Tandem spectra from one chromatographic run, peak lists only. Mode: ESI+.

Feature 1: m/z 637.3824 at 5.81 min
73.0278 ... 10 / 80.0553 ... 15 / 89.0600 ... 52 / 102.0679 ... 27 / 124.0811 ... 50 / 131.0699 ... 8 / 133.0861 ... 100 / 134.0892 ... 14 / 144.0760 ... 20 / 146.0945 ... 28 / 155.1004 ... 19 / 166.0902 ... 33 / 168.1067 ... 16 / 175.0946 ... 7 / 177.1110 ... 61 / 188.1037 ... 29 / 199.1239 ... 8 / 207.7884 ... 8 / 210.1159 ... 15 / 219.1187 ... 9 / 221.1158 ... 11 / 221.1384 ... 19 / 232.1267 ... 18 / 254.1474 ... 13 / 283.1747 ... 7 / 525.2828 ... 7 / 626.3554 ... 9 / 635.5129 ... 7

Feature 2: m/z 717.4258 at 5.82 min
80.0509 ... 7 / 87.0429 ... 8 / 89.0605 ... 38 / 102.0684 ... 35 / 113.0585 ... 6 / 117.0919 ... 9 / 124.0789 ... 38 / 133.0858 ... 100 / 144.0762 ... 10 / 146.0939 ... 24 / 151.0087 ... 6 / 155.0994 ... 24 / 166.0887 ... 24 / 168.1093 ... 7 / 175.0944 ... 10 / 177.1116 ... 53 / 178.1144 ... 11 / 188.1022 ... 16 / 199.1277 ... 9 / 210.1187 ... 21 / 221.1380 ... 8 / 222.1407 ... 7 / 229.8064 ... 6 / 232.1313 ... 12 / 265.1637 ... 13 / 437.1963 ... 6 / 437.2287 ... 7 / 481.2701 ... 6

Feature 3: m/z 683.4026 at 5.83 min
73.0302 ... 10 / 80.0550 ... 34 / 87.0447 ... 15 / 89.0601 ... 54 / 102.0676 ... 60 / 117.0912 ... 9 / 124.0805 ... 61 / 133.0862 ... 100 / 134.0895 ... 12 / 144.0770 ... 35 / 146.0940 ... 35 / 155.1013 ... 20 / 166.0893 ... 13 / 168.1047 ... 10 / 175.0956 ... 6 / 177.1132 ... 69 / 188.1037 ... 19 / 190.1186 ... 10 / 192.0957 ... 10 / 199.1264 ... 12 / 210.1169 ... 11 / 221.1387 ... 28 / 232.1311 ... 23 / 243.1445 ... 7 / 254.1412 ... 8 / 265.1452 ... 10 / 437.1933 ... 9 / 525.2890 ... 7

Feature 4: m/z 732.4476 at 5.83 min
87.0444 ... 7 / 89.0596 ... 30 / 102.0672 ... 23 / 113.0577 ... 6 / 124.0815 ... 32 / 131.0711 ... 11 / 133.0865 ... 100 / 134.0898 ... 7 / 144.0765 ... 24 / 146.0946 ... 24 / 155.1016 ... 12 / 157.0905 ... 9 / 166.0915 ... 16 / 168.1078 ... 16 / 175.0974 ... 6 / 177.1130 ... 43 / 188.1064 ... 15 / 193.1115 ... 15 / 199.1237 ... 10 / 219.1237 ... 11 / 221.1391 ... 22 / 235.7997 ... 9 / 243.1516 ... 5 / 265.1639 ... 21 / 276.1593 ... 9 / 320.6833 ... 7 / 437.1908 ... 10 / 644.0208 ... 7

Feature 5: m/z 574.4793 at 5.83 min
73.0291 ... 9 / 80.0541 ... 18 / 87.0438 ... 13 / 89.0602 ... 54 / 102.0691 ... 22 / 124.0805 ... 32 / 133.0859 ... 100 / 144.0770 ... 24 / 146.0966 ... 14 / 155.0979 ... 14 / 166.0909 ... 21 / 177.1119 ... 62 / 188.1027 ... 32 / 190.1212 ... 10 / 210.1181 ... 31 / 221.1353 ... 9 / 232.1302 ... 16 / 235.7949 ... 8 / 237.7292 ... 6 / 240.1123 ... 7 / 254.1432 ... 14 / 261.7969 ... 6 / 265.1613 ... 12 / 298.1753 ... 7 / 437.1930 ... 8 / 437.2360 ... 8 / 528.0323 ... 7 / 569.3154 ... 8

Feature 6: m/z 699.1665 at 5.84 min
73.0634 ... 7 / 89.0591 ... 55 / 102.0678 ... 18 / 124.0805 ... 38 / 133.0864 ... 100 / 144.0780 ... 10 / 146.0938 ... 32 / 155.0975 ... 24 / 161.1169 ... 7 / 166.0903 ... 34 / 168.1076 ... 28 / 177.1117 ... 61 / 178.1166 ... 6 / 188.1025 ... 15 / 190.1206 ... 12 / 191.7676 ... 6 / 199.1272 ... 8 / 206.7762 ... 8 / 210.1192 ... 22 / 221.1396 ... 12 / 232.1291 ... 17 / 254.1432 ... 17 / 265.1654 ... 11 / 267.1734 ... 7 / 276.1629 ... 7 / 279.8153 ... 7 / 287.1725 ... 6 / 643.9986 ... 7

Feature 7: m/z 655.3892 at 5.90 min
73.0285 ... 12 / 80.0541 ... 10 / 89.0605 ... 59 / 102.0686 ... 37 / 124.0823 ... 37 / 131.0705 ... 7 / 133.0864 ... 100 / 134.0894 ... 7 / 142.0998 ... 5 / 144.0774 ... 32 / 146.0943 ... 23 / 155.0999 ... 14 / 159.1042 ... 7 / 166.0896 ... 28 / 168.1044 ... 7 / 177.1121 ... 63 / 188.1044 ... 9 / 190.1201 ... 12 / 199.0868 ... 5 / 199.1259 ... 8 / 210.1173 ... 16 / 219.1232 ... 6 / 221.1382 ... 21 / 232.1316 ... 17 / 254.1405 ... 9 / 265.1633 ... 6 / 276.1554 ... 5 / 481.2589 ... 6

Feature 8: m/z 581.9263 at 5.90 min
58.0426 ... 9 / 73.0276 ... 15 / 80.0556 ... 17 / 87.0432 ... 11 / 89.0600 ... 48 / 102.0668 ... 61 / 124.0803 ... 60 / 131.0700 ... 10 / 133.0858 ... 100 / 144.0779 ... 47 / 146.0929 ... 30 / 155.1004 ... 10 / 166.0898 ... 30 / 168.1067 ... 9 / 177.1123 ... 56 / 178.1179 ... 8 / 188.1024 ... 12 / 191.7681 ... 10 / 199.0898 ... 11 / 199.1267 ... 11 / 210.1164 ... 16 / 232.1324 ... 14 / 235.7919 ... 10 / 254.1399 ... 10 / 276.1544 ... 9 / 331.1773 ... 8 / 427.2407 ... 7 / 525.2950 ... 10

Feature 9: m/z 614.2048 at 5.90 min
73.0279 ... 10 / 80.0552 ... 17 / 87.0438 ... 9 / 89.0596 ... 40 / 102.0678 ... 35 / 117.0900 ... 8 / 124.0814 ... 37 / 133.0859 ... 100 / 144.0777 ... 35 / 146.0929 ... 26 / 155.0990 ... 13 / 166.0905 ... 37 / 168.1057 ... 8 / 175.0958 ... 7 / 177.1119 ... 48 / 178.1150 ... 7 / 188.1034 ... 20 / 190.1178 ... 13 / 199.1286 ... 7 / 210.1159 ... 13 / 219.1239 ... 6 / 221.1374 ... 24 / 232.1326 ... 10 / 235.7924 ... 12 / 254.1417 ... 11 / 271.1315 ... 6 / 386.1868 ... 20 / 569.3100 ... 9

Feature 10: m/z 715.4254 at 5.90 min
73.0309 ... 9 / 80.0555 ... 15 / 87.0452 ... 21 / 89.0587 ... 44 / 102.0681 ... 27 / 117.0920 ... 25 / 124.0795 ... 46 / 131.0709 ... 10 / 133.0864 ... 100 / 144.0780 ... 32 / 146.0931 ... 31 / 152.0735 ... 9 / 155.0985 ... 11 / 166.0872 ... 35 / 168.1107 ... 9 / 177.1126 ... 71 / 188.1051 ... 23 / 193.1128 ... 12 / 199.0986 ... 10 / 199.1238 ... 9 / 210.1180 ... 21 / 221.1359 ... 30 / 232.1304 ... 14 / 265.1647 ... 19 / 276.1610 ... 9 / 294.8301 ... 8 / 309.1879 ... 12 / 375.1979 ... 8

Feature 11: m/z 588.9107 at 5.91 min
80.0546 ... 11 / 89.0606 ... 100 / 102.0680 ... 40 / 113.0588 ... 8 / 117.0894 ... 11 / 124.0801 ... 39 / 131.0698 ... 8 / 133.0869 ... 96 / 134.0914 ... 15 / 144.0771 ... 26 / 146.0946 ... 35 / 155.0978 ... 11 / 166.0926 ... 40 / 168.1081 ... 7 / 177.1125 ... 69 / 188.1026 ... 41 / 190.1185 ... 8 / 206.7789 ... 8 / 210.1155 ... 17 / 221.1159 ... 7 / 221.1372 ... 12 / 222.1433 ... 8 / 232.1301 ... 17 / 235.7932 ... 20 / 279.8195 ... 11 / 481.2576 ... 9 / 569.3261 ... 8 / 586.0450 ... 9

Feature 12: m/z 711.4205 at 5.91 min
73.0297 ... 13 / 87.0439 ... 33 / 89.0600 ... 66 / 102.0672 ... 11 / 124.0814 ... 56 / 131.0699 ... 9 / 133.0860 ... 100 / 144.0779 ... 16 / 146.0940 ... 25 / 155.1007 ... 29 / 166.0923 ... 22 / 168.1083 ... 31 / 177.1121 ... 89 / 187.1000 ... 9 / 188.1049 ... 22 / 190.1184 ... 9 / 210.1194 ... 13 / 221.1415 ... 35 / 232.1276 ... 11 / 235.7937 ... 10 / 254.1423 ... 8 / 263.1486 ... 9 / 265.1673 ... 24 / 279.8147 ... 9 / 280.1534 ... 8 / 298.1765 ... 8 / 470.7590 ... 8 / 701.3920 ... 8

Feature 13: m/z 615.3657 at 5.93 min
73.0292 ... 11 / 80.0552 ... 10 / 87.0454 ... 15 / 89.0602 ... 58 / 102.0675 ... 26 / 124.0820 ... 25 / 133.0859 ... 100 / 144.0772 ... 34 / 146.0932 ... 21 / 155.0992 ... 11 / 166.0910 ... 35 / 168.1082 ... 9 / 175.0896 ... 13 / 177.1124 ... 43 / 188.1031 ... 22 / 190.1200 ... 7 / 199.1315 ... 12 / 210.1186 ... 9 / 221.1384 ... 22 / 232.1294 ... 7 / 235.7948 ... 7 / 254.1413 ... 13 / 265.1615 ... 8 / 298.1703 ... 6 / 309.1914 ... 7 / 419.2216 ... 6 / 507.2857 ... 6 / 569.3133 ... 6

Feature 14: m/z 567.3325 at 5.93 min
80.0556 ... 12 / 87.0441 ... 6 / 89.0604 ... 54 / 102.0690 ... 26 / 111.0720 ... 7 / 124.0814 ... 22 / 131.0692 ... 11 / 133.0862 ... 100 / 143.0692 ... 8 / 144.0773 ... 27 / 146.0939 ... 22 / 155.0998 ... 24 / 166.0904 ... 26 / 168.1042 ... 8 / 177.1122 ... 34 / 181.0892 ... 7 / 188.1034 ... 13 / 190.1228 ... 12 / 199.1275 ... 7 / 210.1186 ... 18 / 221.1377 ... 16 / 232.1361 ... 6 / 254.1448 ... 15 / 265.1373 ... 8 / 276.1501 ... 7 / 350.1846 ... 9 / 481.2568 ... 8 / 538.8053 ... 6

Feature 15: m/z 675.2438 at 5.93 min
73.0284 ... 8 / 87.0437 ... 8 / 89.0599 ... 59 / 102.0678 ... 29 / 113.0605 ... 10 / 117.0920 ... 11 / 124.0807 ... 31 / 131.0693 ... 7 / 133.0862 ... 100 / 144.0785 ... 24 / 146.0925 ... 26 / 155.0996 ... 9 / 166.0902 ... 38 / 168.1026 ... 9 / 175.0931 ... 12 / 177.1128 ... 58 / 178.1174 ... 7 / 188.1015 ... 19 / 190.1203 ... 12 / 199.1253 ... 7 / 201.1145 ... 8 / 210.1169 ... 19 / 221.1384 ... 19 / 232.1300 ... 10 / 251.1397 ... 10 / 254.1426 ... 16 / 265.1571 ... 7 / 525.2874 ... 7

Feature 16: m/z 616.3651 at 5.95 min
80.0544 ... 15 / 87.0432 ... 15 / 89.0601 ... 74 / 102.0678 ... 51 / 117.0908 ... 13 / 124.0811 ... 40 / 133.0860 ... 100 / 134.0884 ... 11 / 144.0778 ... 14 / 146.0927 ... 29 / 155.0990 ... 19 / 166.0901 ... 21 / 168.1101 ... 11 / 175.0927 ... 10 / 177.1116 ... 58 / 188.1029 ... 32 / 199.1261 ... 8 / 210.1154 ... 26 / 219.1149 ... 8 / 221.1179 ... 12 / 221.1422 ... 17 / 222.1434 ... 8 / 232.1291 ... 20 / 254.1440 ... 15 / 265.1411 ... 16 / 265.1709 ... 7 / 287.1469 ... 7 / 481.2579 ... 8

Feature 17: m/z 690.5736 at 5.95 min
80.0539 ... 14 / 89.0595 ... 60 / 102.0677 ... 40 / 117.0919 ... 7 / 124.0810 ... 26 / 131.0698 ... 13 / 133.0857 ... 100 / 135.1071 ... 6 / 144.0778 ... 12 / 146.0935 ... 31 / 149.0856 ... 6 / 155.0983 ... 21 / 165.0840 ... 7 / 166.0896 ... 16 / 168.1085 ... 13 / 177.1130 ... 50 / 188.1044 ... 20 / 190.1208 ... 6 / 193.1091 ... 7 / 199.1243 ... 7 / 210.1152 ... 7 / 221.1397 ... 19 / 232.1281 ... 15 / 254.1542 ... 7 / 283.1780 ... 7 / 309.1920 ... 8 / 393.2057 ... 6 / 481.2696 ... 6

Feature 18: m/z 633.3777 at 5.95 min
87.0445 ... 8 / 89.0597 ... 66 / 102.0681 ... 47 / 124.0798 ... 24 / 131.0713 ... 10 / 133.0857 ... 100 / 144.0768 ... 54 / 146.0944 ... 17 / 155.1013 ... 9 / 157.0870 ... 8 / 166.0901 ... 53 / 168.1071 ... 28 / 177.1113 ... 58 / 188.1055 ... 24 / 190.1218 ... 11 / 199.0990 ... 9 / 199.1249 ... 9 / 210.1172 ... 17 / 221.1400 ... 20 / 232.1288 ... 18 / 236.1236 ... 10 / 243.1452 ... 9 / 254.1446 ... 26 / 265.1394 ... 10 / 276.1597 ... 12 / 279.8176 ... 10 / 283.1758 ... 9 / 309.1749 ... 9

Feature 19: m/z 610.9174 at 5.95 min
73.0278 ... 13 / 80.0543 ... 15 / 87.0435 ... 12 / 89.0597 ... 63 / 102.0694 ... 24 / 124.0809 ... 47 / 133.0863 ... 100 / 144.0770 ... 26 / 146.0941 ... 27 / 155.0981 ... 20 / 166.0896 ... 29 / 175.0883 ... 7 / 177.1120 ... 62 / 188.1033 ... 28 / 190.1198 ... 7 / 199.1266 ... 8 / 210.1158 ... 21 / 221.1376 ... 19 / 232.1311 ... 15 / 233.7867 ... 7 / 235.7927 ... 6 / 254.1426 ... 11 / 265.1432 ... 9 / 276.1544 ... 9 / 309.1568 ... 7 / 393.2129 ... 7 / 437.2387 ... 6 / 481.2550 ... 9

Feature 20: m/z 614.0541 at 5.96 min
73.0285 ... 24 / 73.0651 ... 11 / 87.0445 ... 24 / 89.0605 ... 54 / 95.0244 ... 8 / 102.0682 ... 34 / 117.0911 ... 16 / 124.0810 ... 30 / 133.0863 ... 100 / 142.0915 ... 8 / 144.0747 ... 20 / 146.0944 ... 17 / 152.0588 ... 9 / 155.1001 ... 13 / 166.0912 ... 15 / 175.0948 ... 9 / 177.1113 ... 58 / 181.0859 ... 7 / 188.1018 ... 10 / 210.1157 ... 15 / 222.1462 ... 7 / 232.1311 ... 17 / 233.0758 ... 9 / 251.0787 ... 10 / 254.1446 ... 12 / 479.2437 ... 8 / 525.2841 ... 11 / 569.3190 ... 10

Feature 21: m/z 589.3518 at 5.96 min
80.0559 ... 7 / 87.0429 ... 12 / 89.0603 ... 75 / 102.0676 ... 47 / 117.0910 ... 9 / 124.0807 ... 30 / 133.0860 ... 100 / 134.0898 ... 8 / 144.0760 ... 37 / 146.0937 ... 26 / 155.0995 ... 12 / 166.0914 ... 29 / 168.1080 ... 10 / 175.0976 ... 7 / 177.1126 ... 59 / 188.1036 ... 7 / 210.1177 ... 15 / 221.1203 ... 11 / 221.1457 ... 11 / 232.1293 ... 18 / 233.0735 ... 7 / 237.8786 ... 8 / 254.1436 ... 16 / 265.1615 ... 11 / 349.1828 ... 8 / 419.2244 ... 10 / 481.2635 ... 9 / 569.3087 ... 7

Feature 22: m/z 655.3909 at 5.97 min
80.0550 ... 10 / 87.0443 ... 13 / 89.0602 ... 43 / 102.0685 ... 36 / 117.0909 ... 12 / 124.0804 ... 51 / 131.0704 ... 8 / 133.0862 ... 100 / 134.0873 ... 10 / 144.0758 ... 16 / 146.0937 ... 39 / 155.0992 ... 9 / 166.0899 ... 28 / 168.1088 ... 15 / 175.0889 ... 10 / 177.1124 ... 54 / 188.1047 ... 36 / 199.1290 ... 7 / 201.1091 ... 8 / 210.1173 ... 18 / 218.9048 ... 8 / 221.1391 ... 34 / 232.1320 ... 19 / 276.1581 ... 11 / 279.8216 ... 10 / 299.1662 ... 7 / 437.2247 ... 8 / 614.3472 ... 10

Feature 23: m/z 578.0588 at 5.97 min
73.0285 ... 15 / 80.0552 ... 27 / 87.0441 ... 22 / 89.0600 ... 100 / 102.0684 ... 92 / 124.0820 ... 63 / 131.0706 ... 12 / 133.0859 ... 77 / 144.0775 ... 19 / 146.0959 ... 28 / 155.1025 ... 21 / 165.0785 ... 6 / 166.0883 ... 27 / 168.1092 ... 11 / 177.1119 ... 53 / 188.1067 ... 26 / 190.0951 ... 8 / 190.1182 ... 11 / 193.1111 ... 9 / 199.1204 ... 11 / 207.7876 ... 9 / 210.1193 ... 25 / 212.1340 ... 8 / 221.1363 ... 24 / 232.1306 ... 10 / 254.1420 ... 14 / 303.6672 ... 7 / 439.2332 ... 7

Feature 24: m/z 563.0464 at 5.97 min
73.0284 ... 24 / 80.0544 ... 24 / 89.0594 ... 46 / 90.0678 ... 6 / 102.0683 ... 20 / 117.0895 ... 13 / 124.0819 ... 26 / 133.0861 ... 100 / 134.0895 ... 7 / 137.0652 ... 12 / 143.0659 ... 6 / 144.0767 ... 27 / 146.0930 ... 19 / 155.0978 ... 9 / 166.0895 ... 37 / 177.1119 ... 42 / 178.1152 ... 8 / 187.0953 ... 8 / 188.1015 ... 16 / 199.1211 ... 10 / 210.1213 ... 7 / 221.1380 ... 16 / 265.1531 ... 7 / 379.3838 ... 8 / 437.2241 ... 6 / 438.2245 ... 7 / 438.2578 ... 6 / 560.3224 ... 6

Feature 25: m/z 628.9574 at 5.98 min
80.0542 ... 15 / 87.0454 ... 14 / 89.0604 ... 57 / 90.0634 ... 10 / 102.0689 ... 39 / 117.0898 ... 16 / 122.0628 ... 9 / 124.0813 ... 39 / 131.0725 ... 13 / 133.0861 ... 100 / 144.0772 ... 52 / 146.0941 ... 38 / 155.1001 ... 23 / 166.0913 ... 55 / 168.1047 ... 22 / 177.1129 ... 66 / 178.1180 ... 11 / 188.1023 ... 31 / 190.1200 ... 16 / 210.1156 ... 27 / 221.1363 ... 19 / 232.1295 ... 31 / 236.1339 ... 12 / 254.1401 ... 16 / 507.2840 ... 11 / 525.2953 ... 11 / 613.3373 ... 11 / 626.3572 ... 9

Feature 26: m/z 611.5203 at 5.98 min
73.0285 ... 10 / 89.0596 ... 47 / 102.0679 ... 36 / 115.0747 ... 6 / 117.0898 ... 6 / 124.0818 ... 35 / 133.0862 ... 100 / 134.0885 ... 6 / 144.0782 ... 17 / 146.0948 ... 18 / 149.0851 ... 5 / 155.0998 ... 17 / 166.0909 ... 29 / 175.0943 ... 12 / 177.1127 ... 26 / 178.1165 ... 10 / 188.1059 ... 19 / 190.1208 ... 7 / 192.1005 ... 8 / 199.1282 ... 8 / 210.1171 ... 15 / 221.1385 ... 19 / 232.1316 ... 10 / 235.7928 ... 10 / 239.1514 ... 7 / 254.1421 ... 13 / 265.1611 ... 7 / 393.2074 ... 6

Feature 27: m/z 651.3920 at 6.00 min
80.0556 ... 12 / 87.0467 ... 12 / 89.0594 ... 69 / 102.0683 ... 30 / 117.0896 ... 12 / 124.0809 ... 62 / 133.0862 ... 100 / 134.0892 ... 12 / 144.0773 ... 24 / 146.0917 ... 23 / 155.0975 ... 11 / 166.0908 ... 37 / 168.1086 ... 10 / 175.1009 ... 15 / 177.1122 ... 78 / 178.1216 ... 12 / 188.1025 ... 23 / 199.1249 ... 16 / 210.1185 ... 14 / 219.1261 ... 9 / 221.1360 ... 17 / 232.1293 ... 11 / 235.7954 ... 13 / 254.1439 ... 15 / 265.1434 ... 16 / 305.1561 ... 10 / 375.2005 ... 12 / 393.2057 ... 11

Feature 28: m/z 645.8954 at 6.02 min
73.0284 ... 18 / 87.0440 ... 14 / 89.0601 ... 72 / 102.0673 ... 28 / 117.0902 ... 12 / 124.0801 ... 55 / 133.0861 ... 100 / 144.0759 ... 26 / 146.0934 ... 33 / 155.0994 ... 22 / 166.0914 ... 10 / 168.1055 ... 23 / 175.0940 ... 8 / 177.1129 ... 42 / 181.0918 ... 7 / 188.1050 ... 30 / 190.1210 ... 10 / 199.1263 ... 17 / 210.1182 ... 18 / 216.8730 ... 8 / 221.1375 ... 22 / 232.1298 ... 19 / 253.1404 ... 9 / 254.1439 ... 14 / 265.1465 ... 13 / 276.1564 ... 9 / 569.3185 ... 8 / 644.0109 ... 68

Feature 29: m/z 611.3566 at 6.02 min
73.0286 ... 9 / 80.0540 ... 10 / 87.0405 ... 7 / 89.0601 ... 50 / 102.0681 ... 39 / 117.0918 ... 15 / 124.0803 ... 49 / 133.0859 ... 100 / 137.0626 ... 8 / 144.0776 ... 26 / 146.0936 ... 30 / 155.0981 ... 9 / 166.0903 ... 38 / 168.1061 ... 10 / 177.1116 ... 59 / 188.1025 ... 13 / 190.1209 ... 10 / 199.1258 ... 7 / 210.1177 ... 20 / 221.1202 ... 10 / 232.1327 ... 13 / 243.1231 ... 7 / 254.1421 ... 17 / 282.9483 ... 8 / 298.1662 ... 10 / 349.1816 ... 9 / 481.2598 ... 10 / 525.2881 ... 7

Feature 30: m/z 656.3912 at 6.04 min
80.0546 ... 16 / 87.0462 ... 12 / 89.0597 ... 52 / 102.0657 ... 30 / 117.0908 ... 11 / 124.0807 ... 27 / 133.0873 ... 100 / 134.0920 ... 17 / 144.0771 ... 37 / 146.0943 ... 39 / 155.0987 ... 11 / 166.0890 ... 20 / 168.1078 ... 18 / 175.0933 ... 9 / 177.1114 ... 46 / 178.1191 ... 7 / 186.1154 ... 7 / 188.1025 ... 40 / 191.7709 ... 7 / 210.1153 ... 21 / 221.1381 ... 15 / 223.1449 ... 10 / 232.1320 ... 25 / 235.7930 ... 11 / 254.1456 ... 11 / 265.1610 ... 11 / 314.6675 ... 7 / 419.2210 ... 7

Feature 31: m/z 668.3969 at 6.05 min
80.0540 ... 10 / 87.0447 ... 10 / 89.0603 ... 35 / 102.0679 ... 21 / 117.0897 ... 7 / 124.0818 ... 66 / 133.0858 ... 100 / 134.0886 ... 13 / 144.0764 ... 25 / 146.0923 ... 28 / 155.0989 ... 24 / 159.1033 ... 6 / 166.0884 ... 20 / 168.1054 ... 13 / 177.1120 ... 78 / 188.1023 ... 27 / 190.1214 ... 6 / 199.1225 ... 11 / 210.1188 ... 13 / 221.1367 ... 21 / 232.1306 ... 21 / 243.1570 ... 7 / 254.1412 ... 11 / 255.9415 ... 6 / 265.1438 ... 9 / 283.1724 ... 5 / 353.2255 ... 6 / 428.2369 ... 5

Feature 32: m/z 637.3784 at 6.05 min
73.0278 ... 14 / 80.0542 ... 16 / 87.0438 ... 10 / 89.0605 ... 50 / 102.0673 ... 33 / 124.0806 ... 43 / 131.0715 ... 12 / 133.0869 ... 100 / 134.0853 ... 6 / 144.0778 ... 32 / 146.0956 ... 28 / 155.1013 ... 16 / 166.0900 ... 29 / 177.1122 ... 54 / 188.1033 ... 24 / 190.1207 ... 8 / 199.1225 ... 8 / 210.1198 ... 14 / 221.1379 ... 18 / 232.1299 ... 7 / 254.1425 ... 10 / 261.1234 ... 7 / 265.1595 ... 7 / 298.1751 ... 6 / 309.1882 ... 8 / 311.2604 ... 7 / 437.2374 ... 7 / 525.2925 ... 8

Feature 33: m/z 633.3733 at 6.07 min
73.0276 ... 13 / 80.0554 ... 23 / 87.0438 ... 18 / 89.0605 ... 87 / 102.0680 ... 14 / 117.0907 ... 13 / 124.0801 ... 39 / 133.0862 ... 100 / 134.0900 ... 13 / 144.0773 ... 34 / 146.0940 ... 42 / 166.0919 ... 22 / 168.1063 ... 18 / 177.1112 ... 55 / 188.1024 ... 32 / 199.1008 ... 9 / 199.1258 ... 9 / 210.1171 ... 30 / 221.1415 ... 25 / 232.1266 ... 30 / 233.1344 ... 9 / 235.7996 ... 8 / 236.1302 ... 13 / 254.1428 ... 11 / 265.1556 ... 11 / 394.2021 ... 7 / 419.2304 ... 10 / 613.3387 ... 8

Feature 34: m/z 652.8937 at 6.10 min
73.0286 ... 7 / 80.0548 ... 17 / 89.0610 ... 62 / 102.0666 ... 29 / 117.0900 ... 12 / 124.0803 ... 28 / 133.0854 ... 100 / 134.0927 ... 12 / 144.0782 ... 57 / 146.0952 ... 35 / 155.1014 ... 30 / 164.1055 ... 16 / 166.0914 ... 38 / 168.1073 ... 7 / 175.0964 ... 17 / 177.1119 ... 52 / 178.1156 ... 7 / 188.1024 ... 10 / 190.1186 ... 21 / 199.1258 ... 20 / 210.1163 ... 20 / 221.1372 ... 17 / 232.1322 ... 16 / 265.1674 ... 10 / 294.8297 ... 14 / 309.1876 ... 10 / 449.2270 ... 7 / 483.9395 ... 7

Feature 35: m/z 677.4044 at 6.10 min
73.0296 ... 8 / 87.0441 ... 7 / 89.0600 ... 38 / 102.0677 ... 32 / 117.0934 ... 17 / 124.0818 ... 33 / 133.0861 ... 100 / 137.0625 ... 9 / 144.0786 ... 27 / 146.0943 ... 24 / 155.0975 ... 17 / 161.1234 ... 10 / 166.0907 ... 33 / 168.1047 ... 8 / 175.0913 ... 10 / 177.1122 ... 86 / 188.1043 ... 24 / 192.0973 ... 8 / 199.1272 ... 20 / 219.1221 ... 20 / 221.1378 ... 31 / 222.1410 ... 8 / 234.1509 ... 8 / 254.1375 ... 8 / 265.1432 ... 8 / 298.1667 ... 8 / 309.1900 ... 15 / 416.2146 ... 8

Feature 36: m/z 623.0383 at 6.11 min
73.0296 ... 8 / 87.0442 ... 6 / 89.0599 ... 20 / 102.0680 ... 7 / 124.0813 ... 4 / 133.0856 ... 13 / 144.0760 ... 5 / 177.1124 ... 5 / 331.9538 ... 9 / 351.9621 ... 8 / 353.9576 ... 5 / 373.9652 ... 4 / 393.9697 ... 20 / 413.9795 ... 11 / 415.9707 ... 14 / 455.9889 ... 17 / 457.9821 ... 4 / 475.9929 ... 18 / 477.9891 ... 36 / 540.0065 ... 100 / 541.0074 ... 10 / 558.0152 ... 30 / 559.0212 ... 5 / 623.0304 ... 87

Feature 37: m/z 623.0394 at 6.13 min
73.0286 ... 7 / 87.0432 ... 5 / 89.0595 ... 22 / 102.0676 ... 7 / 124.0807 ... 9 / 133.0865 ... 13 / 144.0755 ... 6 / 166.0885 ... 6 / 177.1125 ... 6 / 210.1167 ... 6 / 289.9417 ... 6 / 292.9235 ... 4 / 331.9552 ... 9 / 351.9612 ... 8 / 354.9426 ... 5 / 393.9669 ... 14 / 413.9780 ... 11 / 415.9728 ... 11 / 455.9859 ... 18 / 457.9751 ... 4 / 475.9946 ... 18 / 477.9899 ... 32 / 540.0063 ... 100 / 541.0056 ... 13 / 558.0169 ... 33 / 559.0246 ... 4 / 623.0304 ... 97

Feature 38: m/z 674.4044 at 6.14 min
80.0545 ... 14 / 87.0443 ... 24 / 89.0602 ... 62 / 102.0680 ... 46 / 117.0908 ... 10 / 124.0807 ... 57 / 133.0859 ... 100 / 134.0903 ... 8 / 144.0758 ... 25 / 146.0918 ... 31 / 155.0988 ... 19 / 166.0922 ... 23 / 168.1096 ... 14 / 177.1115 ... 42 / 178.1153 ... 10 / 188.1056 ... 22 / 199.1263 ... 10 / 207.7864 ... 12 / 210.1181 ... 11 / 221.1394 ... 37 / 235.7926 ... 17 / 237.1351 ... 8 / 254.1423 ... 8 / 262.1253 ... 9 / 265.1421 ... 8 / 276.1546 ... 9 / 279.8166 ... 10 / 287.1602 ... 8

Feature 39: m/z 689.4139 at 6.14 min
73.0287 ... 13 / 80.0547 ... 8 / 87.0441 ... 13 / 89.0602 ... 39 / 102.0682 ... 25 / 117.0927 ... 9 / 124.0806 ... 42 / 131.0686 ... 9 / 133.0472 ... 7 / 133.0865 ... 100 / 146.0952 ... 37 / 155.0997 ... 7 / 166.0914 ... 17 / 168.1059 ... 8 / 175.0911 ... 9 / 177.1126 ... 52 / 179.1003 ... 8 / 188.1013 ... 11 / 190.1181 ... 7 / 193.1116 ... 7 / 207.7874 ... 6 / 210.1199 ... 19 / 221.1366 ... 17 / 232.1318 ... 11 / 265.1598 ... 7 / 283.1746 ... 7 / 437.2440 ... 10 / 472.7526 ... 7

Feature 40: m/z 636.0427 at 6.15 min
80.0553 ... 9 / 87.0434 ... 11 / 89.0601 ... 51 / 102.0674 ... 18 / 113.0601 ... 9 / 124.0804 ... 27 / 133.0865 ... 100 / 143.0678 ... 7 / 144.0758 ... 22 / 146.0948 ... 29 / 166.0892 ... 21 / 168.1079 ... 16 / 175.0916 ... 11 / 177.1116 ... 47 / 178.1201 ... 9 / 188.1035 ... 13 / 199.1271 ... 8 / 210.1154 ... 17 / 221.1164 ... 27 / 221.1382 ... 15 / 223.1326 ... 6 / 232.1294 ... 12 / 237.8813 ... 6 / 276.1541 ... 7 / 287.1451 ... 6 / 298.1698 ... 6 / 569.2593 ... 6 / 583.3613 ... 7

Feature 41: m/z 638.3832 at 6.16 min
80.0544 ... 8 / 87.0441 ... 18 / 89.0601 ... 33 / 102.0673 ... 19 / 124.0836 ... 39 / 131.0692 ... 7 / 133.0861 ... 100 / 137.0631 ... 7 / 144.0759 ... 7 / 146.0953 ... 18 / 149.0855 ... 8 / 155.0991 ... 17 / 159.1022 ... 7 / 166.0892 ... 23 / 168.1070 ... 9 / 177.1126 ... 39 / 178.1177 ... 10 / 188.1049 ... 24 / 190.1216 ... 9 / 191.7688 ... 9 / 199.1242 ... 14 / 210.1165 ... 9 / 221.1381 ... 14 / 222.7945 ... 8 / 254.1412 ... 24 / 265.1658 ... 11 / 276.1567 ... 10 / 569.3125 ... 7

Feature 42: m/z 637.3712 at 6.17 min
73.0269 ... 15 / 80.0551 ... 14 / 89.0599 ... 38 / 102.0680 ... 21 / 117.0921 ... 7 / 124.0798 ... 33 / 131.0719 ... 5 / 133.0855 ... 100 / 144.0770 ... 9 / 146.0943 ... 33 / 155.0989 ... 16 / 166.0894 ... 27 / 168.1083 ... 12 / 175.1003 ... 8 / 177.1122 ... 68 / 188.1013 ... 11 / 192.1030 ... 8 / 207.7868 ... 6 / 210.1165 ... 15 / 221.1393 ... 10 / 232.1299 ... 10 / 254.1438 ... 22 / 265.1502 ... 15 / 276.1587 ... 6 / 279.8205 ... 5 / 315.1580 ... 5 / 437.2353 ... 6 / 595.0056 ... 5

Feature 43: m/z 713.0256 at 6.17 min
87.0448 ... 8 / 89.0600 ... 34 / 124.0800 ... 24 / 133.0863 ... 100 / 134.0907 ... 6 / 144.0769 ... 17 / 146.0949 ... 26 / 155.0999 ... 14 / 157.0875 ... 7 / 166.0923 ... 11 / 175.0907 ... 11 / 177.1136 ... 53 / 188.1028 ... 21 / 190.1180 ... 11 / 191.7677 ... 10 / 199.1257 ... 12 / 207.7875 ... 8 / 210.1156 ... 17 / 221.1377 ... 12 / 243.1524 ... 7 / 245.1412 ... 12 / 254.1423 ... 14 / 265.1667 ... 8 / 309.1900 ... 13 / 326.1738 ... 8 / 327.1992 ... 7 / 338.8583 ... 8 / 437.2299 ... 8

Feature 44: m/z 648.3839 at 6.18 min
73.0267 ... 15 / 80.0544 ... 9 / 89.0597 ... 70 / 102.0676 ... 49 / 117.0912 ... 12 / 124.0810 ... 45 / 133.0857 ... 100 / 134.0882 ... 9 / 144.0758 ... 24 / 146.0930 ... 41 / 155.0984 ... 17 / 165.0818 ... 10 / 166.0893 ... 38 / 168.1068 ... 16 / 177.1128 ... 92 / 178.1115 ... 14 / 188.1049 ... 38 / 199.1251 ... 17 / 210.1169 ... 30 / 221.1397 ... 18 / 232.1310 ... 16 / 235.7990 ... 11 / 254.1432 ... 22 / 265.1462 ... 9 / 327.2049 ... 9 / 419.2207 ... 14 / 437.2362 ... 11 / 538.2923 ... 9

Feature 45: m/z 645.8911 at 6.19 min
73.0270 ... 10 / 80.0538 ... 10 / 87.0449 ... 8 / 89.0606 ... 30 / 102.0683 ... 38 / 124.0817 ... 37 / 133.0866 ... 100 / 144.0771 ... 35 / 146.0937 ... 30 / 155.0982 ... 9 / 166.0889 ... 8 / 168.1072 ... 10 / 175.0920 ... 18 / 177.1106 ... 65 / 188.1029 ... 33 / 199.1043 ... 7 / 201.1113 ... 14 / 210.1164 ... 18 / 221.1372 ... 11 / 232.1287 ... 12 / 254.1419 ... 12 / 265.1610 ... 15 / 283.1753 ... 11 / 287.1444 ... 8 / 314.2082 ... 11 / 425.2178 ... 7 / 481.2538 ... 8 / 644.0089 ... 56

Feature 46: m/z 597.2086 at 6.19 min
73.0300 ... 14 / 87.0460 ... 13 / 89.0608 ... 57 / 102.0690 ... 34 / 117.0894 ... 11 / 124.0806 ... 70 / 131.0709 ... 13 / 133.0861 ... 100 / 137.0641 ... 9 / 144.0769 ... 34 / 146.0942 ... 25 / 155.0985 ... 12 / 166.0909 ... 29 / 168.1068 ... 15 / 177.1137 ... 56 / 178.1149 ... 8 / 188.1016 ... 20 / 199.0907 ... 7 / 203.0986 ... 9 / 210.1178 ... 18 / 221.1191 ... 15 / 221.1406 ... 15 / 254.1438 ... 12 / 276.1531 ... 18 / 283.0181 ... 7 / 313.2738 ... 7 / 428.2314 ... 7 / 492.0647 ... 7

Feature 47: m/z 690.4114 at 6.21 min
80.0548 ... 8 / 87.0433 ... 13 / 89.0605 ... 37 / 102.0671 ... 18 / 117.0909 ... 11 / 124.0806 ... 25 / 131.0750 ... 5 / 133.0858 ... 100 / 134.0875 ... 7 / 144.0761 ... 30 / 146.0946 ... 36 / 155.0993 ... 21 / 166.0912 ... 18 / 177.1131 ... 43 / 188.1038 ... 7 / 190.1193 ... 12 / 193.1093 ... 8 / 199.1233 ... 8 / 210.1147 ... 16 / 219.9069 ... 5 / 221.1360 ... 17 / 227.7798 ... 6 / 232.1288 ... 15 / 254.1386 ... 16 / 265.1409 ... 7 / 382.1349 ... 6 / 418.8827 ... 6 / 450.7484 ... 6

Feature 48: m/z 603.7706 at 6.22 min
73.0287 ... 12 / 80.0544 ... 15 / 87.0449 ... 10 / 89.0584 ... 54 / 102.0673 ... 26 / 124.0816 ... 27 / 131.0687 ... 10 / 133.0866 ... 100 / 144.0761 ... 34 / 152.0652 ... 8 / 155.0982 ... 24 / 164.1037 ... 11 / 166.0898 ... 36 / 168.1046 ... 17 / 177.1127 ... 66 / 188.1030 ... 25 / 206.7773 ... 10 / 210.1152 ... 18 / 221.1398 ... 29 / 222.1399 ... 11 / 232.1296 ... 27 / 254.1444 ... 13 / 265.1469 ... 8 / 276.1510 ... 10 / 437.2343 ... 8 / 481.2690 ... 15 / 525.2892 ... 14 / 569.3174 ... 11

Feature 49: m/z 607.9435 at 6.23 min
73.0280 ... 13 / 87.0454 ... 14 / 89.0612 ... 33 / 102.0677 ... 18 / 111.0721 ... 9 / 115.0766 ... 8 / 117.0913 ... 12 / 124.0824 ... 49 / 133.0859 ... 100 / 134.0893 ... 7 / 144.0772 ... 24 / 144.8483 ... 9 / 146.0928 ... 37 / 155.0952 ... 12 / 166.0896 ... 38 / 168.1075 ... 7 / 177.1129 ... 53 / 186.1171 ... 9 / 188.1037 ... 19 / 190.1190 ... 9 / 210.1162 ... 20 / 221.1192 ... 12 / 232.1357 ... 29 / 249.1350 ... 7 / 254.1434 ... 9 / 298.1760 ... 7 / 437.2175 ... 7 / 560.3053 ... 9

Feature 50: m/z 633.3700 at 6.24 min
73.0279 ... 13 / 89.0603 ... 33 / 102.0674 ... 31 / 124.0800 ... 29 / 133.0862 ... 100 / 144.0791 ... 22 / 146.0925 ... 10 / 155.1006 ... 13 / 166.0913 ... 30 / 168.1052 ... 24 / 175.0901 ... 7 / 177.1127 ... 45 / 188.1039 ... 36 / 190.1212 ... 8 / 192.1010 ... 7 / 207.7899 ... 9 / 210.1181 ... 22 / 221.1387 ... 22 / 232.1253 ... 16 / 235.7917 ... 10 / 254.1401 ... 16 / 265.1470 ... 13 / 276.1554 ... 10 / 283.1725 ... 7 / 309.1967 ... 9 / 314.6701 ... 7 / 383.1919 ... 6 / 393.2123 ... 12

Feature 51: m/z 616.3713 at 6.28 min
73.0273 ... 14 / 80.0559 ... 11 / 87.0447 ... 16 / 89.0593 ... 53 / 102.0687 ... 46 / 117.0908 ... 22 / 124.0814 ... 47 / 133.0857 ... 100 / 144.0792 ... 32 / 146.0941 ... 25 / 155.0988 ... 15 / 166.0902 ... 52 / 168.1069 ... 10 / 177.1097 ... 42 / 188.1034 ... 42 / 199.1228 ... 17 / 202.8539 ... 8 / 210.1154 ... 13 / 221.1424 ... 25 / 232.1289 ... 32 / 235.7881 ... 12 / 254.1415 ... 10 / 276.1547 ... 11 / 311.1801 ... 9 / 397.2137 ... 8 / 481.2628 ... 11 / 525.2910 ... 10 / 613.3509 ... 10

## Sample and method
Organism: Homo sapiens
MS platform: maXis
Preparation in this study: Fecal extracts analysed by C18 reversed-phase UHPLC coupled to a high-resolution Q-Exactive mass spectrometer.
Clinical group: Crohn's disease
Material: feces
Project: IBD Severity Part 2 Human Samples
Accession: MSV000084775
